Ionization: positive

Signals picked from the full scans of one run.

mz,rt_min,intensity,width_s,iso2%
490.178,1.23,4.4e1,6,-
230.997,1.23,3.8e1,5,-
476.167,1.23,3.6e1,5,-
247.047,1.24,3.4e1,3,-
145.048,1.24,2.7e1,4,-
138.054,1.24,2.5e1,5,-
426.002,1.24,2.1e1,4,-
428.022,1.26,2.4e1,3,-
396.037,1.27,5.7e1,7,-
245.114,1.27,1.9e1,4,-
263.020,1.28,9.2e1,3,-
589.076,1.29,4.3e1,9,-
174.080,1.29,2.6e1,5,-
588.081,1.30,3.2e1,2,-
461.205,1.30,2.2e1,3,-
134.043,1.32,2.2e1,4,-
728.141,1.32,2.1e1,3,-
277.029,1.34,7.8e1,11,-
124.038,1.34,6.9e1,3,-
230.989,1.34,3.9e1,2,-
544.073,1.34,2.6e1,5,-
141.960,1.34,2.2e1,15,-
185.008,1.35,9.3e1,6,-
263.022,1.35,4.9e1,7,-
145.044,1.35,2.1e1,5,-
157.013,1.36,2.6e1,8,-
147.078,1.37,2.9e1,3,-
131.035,1.40,2.5e1,5,-
495.025,1.40,2.1e1,6,-
118.084,1.40,1.9e1,9,-
175.022,1.41,4.4e1,5,-
492.170,1.41,2.8e1,6,-
141.962,1.41,2.3e1,4,-
401.955,1.42,4.3e1,6,-
134.042,1.42,2.8e1,6,-
151.058,1.43,2.1e1,6,-
269.969,1.44,4.5e1,5,-
104.053,1.44,4.4e1,7,-
175.027,1.45,4.6e1,8,-
151.067,1.45,2.0e1,4,-
420.983,1.46,2.6e1,7,-
141.956,1.46,2.3e1,3,-
113.023,1.50,6.4e1,6,-
141.017,1.50,4.0e1,8,-
143.035,1.51,4.9e1,9,-
222.062,1.51,3.4e1,8,-
182.085,1.51,2.7e1,6,-
449.973,1.52,6.5e1,7,-
450.980,1.52,4.3e1,5,-
462.980,1.52,3.9e1,6,-
228.055,1.52,2.7e1,4,-
365.989,1.52,2.1e1,6,-
125.023,1.53,4.1e1,3,-
431.946,1.53,2.2e1,5,-
407.025,1.54,4.3e1,3,-
187.109,1.54,2.3e1,2,-
588.066,1.55,4.2e1,7,-
147.030,1.55,3.9e1,5,-
440.986,1.56,7.4e1,6,-
215.017,1.56,5.9e1,4,-
140.010,1.56,2.1e1,3,-
111.008,1.56,7.4e1,6,-
189.121,1.56,3.0e1,5,-
591.066,1.56,2.5e1,3,-
409.023,1.57,4.9e1,3,-
201.955,1.57,2.5e1,3,-
147.076,1.57,2.2e1,5,-
229.155,1.62,8.5e1,7,-
187.109,1.64,1.9e1,6,-
141.960,1.67,4.0e1,10,-
275.999,1.67,2.0e1,6,-
673.182,1.69,6.5e1,5,-
228.969,1.69,4.6e1,6,-
277.037,1.69,2.3e1,4,-
674.196,1.69,2.3e1,5,-
673.173,1.70,6.5e1,7,-
338.092,1.70,3.6e1,8,-
128.954,1.71,2.4e1,5,-
127.044,1.73,2.3e1,7,-
346.128,1.74,3.4e1,4,-
814.269,1.78,6.7e1,3,-
524.202,1.78,4.8e1,6,-
246.147,1.78,2.7e1,9,-
121.065,1.78,8.5e1,4,-
556.134,1.80,9.5e1,4,-
538.134,1.80,7.3e1,3,-
313.573,1.80,4.9e1,2,-
427.083,1.80,3.1e1,2,-
349.041,1.80,2.7e1,3,-
816.264,1.82,6.3e1,3,-
277.058,1.82,3.6e1,2,-
381.086,1.82,2.4e1,3,-
334.148,1.84,2.0e1,3,-
148.057,1.85,3.2e1,5,-
524.196,1.86,7.0e1,5,-
219.137,1.86,3.0e1,3,-
166.062,1.87,8.3e1,5,-
119.048,1.87,6.7e1,5,-
243.046,1.87,3.0e1,5,-
538.125,1.88,8.2e1,3,-
275.019,1.88,4.2e1,7,-
381.079,1.88,4.1e1,5,-
289.975,1.89,6.7e1,5,-
189.959,1.89,3.7e1,6,-
213.979,1.89,2.7e1,4,-
145.014,1.89,2.7e1,9,-
152.057,1.89,6.9e1,4,-
815.272,1.89,2.6e1,4,-
623.164,1.89,2.1e1,2,-
221.095,1.90,3.9e1,3,-
205.036,1.91,7.0e1,10,-
141.957,1.91,3.2e1,5,-
213.130,1.91,2.4e1,4,-
449.219,1.91,2.3e1,5,-
247.135,1.92,7.1e1,7,-
142.053,1.92,4.7e1,5,-
159.029,1.92,4.2e1,7,-
205.032,1.93,6.0e1,4,-
189.124,1.93,5.6e1,3,-
116.065,1.93,1.9e1,5,-
169.016,1.94,2.6e1,6,-
462.254,1.95,4.2e1,4,-
474.227,1.95,2.5e1,3,-
778.296,1.96,2.1e1,3,-
260.162,1.97,6.7e1,7,-
121.065,1.98,3.7e1,4,-
229.157,2.00,7.6e1,5,-
916.316,2.00,4.2e1,3,-
237.091,2.00,2.5e1,4,-
311.125,2.00,3.7e1,3,-
158.962,2.01,3.6e1,8,-
702.120,2.01,2.6e1,3,-
233.148,2.02,5.4e1,4,-
258.144,2.03,6.5e1,4,-
116.072,2.03,5.5e1,5,-
133.105,2.04,9.2e1,4,-
474.224,2.04,3.7e1,4,-
193.127,2.04,2.3e1,3,-
474.217,2.05,3.0e1,4,-
435.214,2.06,2.8e1,2,-
186.081,2.07,3.4e1,4,-
137.046,2.07,2.5e1,3,-
253.115,2.07,2.0e1,5,-
158.964,2.09,5.1e1,7,-
239.103,2.09,4.2e1,5,-
130.969,2.09,3.2e1,12,-
261.149,2.10,8.0e1,3,-
143.118,2.10,2.6e1,5,-
171.112,2.10,2.1e1,3,-
171.030,2.12,3.9e1,5,-
141.961,2.13,4.8e1,17,-
550.115,2.13,2.4e1,4,-
291.090,2.14,2.4e1,5,-
422.113,2.17,5.4e1,5,-
128.952,2.17,3.4e1,9,-
478.111,2.18,8.3e1,4,-
464.084,2.18,2.7e1,6,-
130.967,2.19,3.8e1,7,-
145.052,2.19,2.0e1,5,-
420.109,2.21,7.9e1,4,-
568.144,2.21,7.5e1,4,-
481.103,2.21,4.5e1,5,-
421.120,2.21,2.1e1,4,-
304.149,2.22,3.0e1,3,-
241.160,2.22,2.5e1,5,-
189.122,2.23,2.8e1,3,-
182.082,2.24,2.1e1,6,-
351.104,2.27,8.7e1,3,-
335.136,2.28,8.6e1,3,-
160.075,2.28,4.9e1,3,-
323.068,2.28,4.1e1,3,-
151.096,2.28,2.3e1,4,-
239.105,2.28,4.0e1,5,-
303.145,2.31,5.0e1,2,-
141.056,2.31,2.9e1,2,-
140.049,2.31,2.8e1,3,-
141.960,2.32,4.5e1,13,-
356.022,2.32,3.9e1,3,-
206.049,2.32,2.6e1,5,-
109.026,2.32,2.0e1,5,-
388.221,2.33,5.6e1,5,-
361.142,2.34,2.2e1,3,-
130.967,2.35,4.1e1,16,-
243.050,2.36,4.2e1,7,-
139.034,2.36,2.3e1,3,-
215.140,2.37,5.9e1,12,-
203.061,2.38,4.0e1,3,-
317.191,2.39,2.1e1,3,-
162.026,2.39,2.0e1,5,-
186.962,2.39,2.3e1,7,-
179.051,2.40,5.1e1,7,-
350.089,2.40,2.9e1,2,-
158.962,2.41,7.7e1,24,-
179.047,2.41,5.5e1,5,-
376.172,2.42,2.9e1,5,-
186.953,2.42,2.3e1,4,-
305.123,2.43,8.4e1,3,-
321.097,2.43,8.3e1,4,-
300.169,2.43,1.9e1,3,-
169.051,2.44,4.7e1,4,-
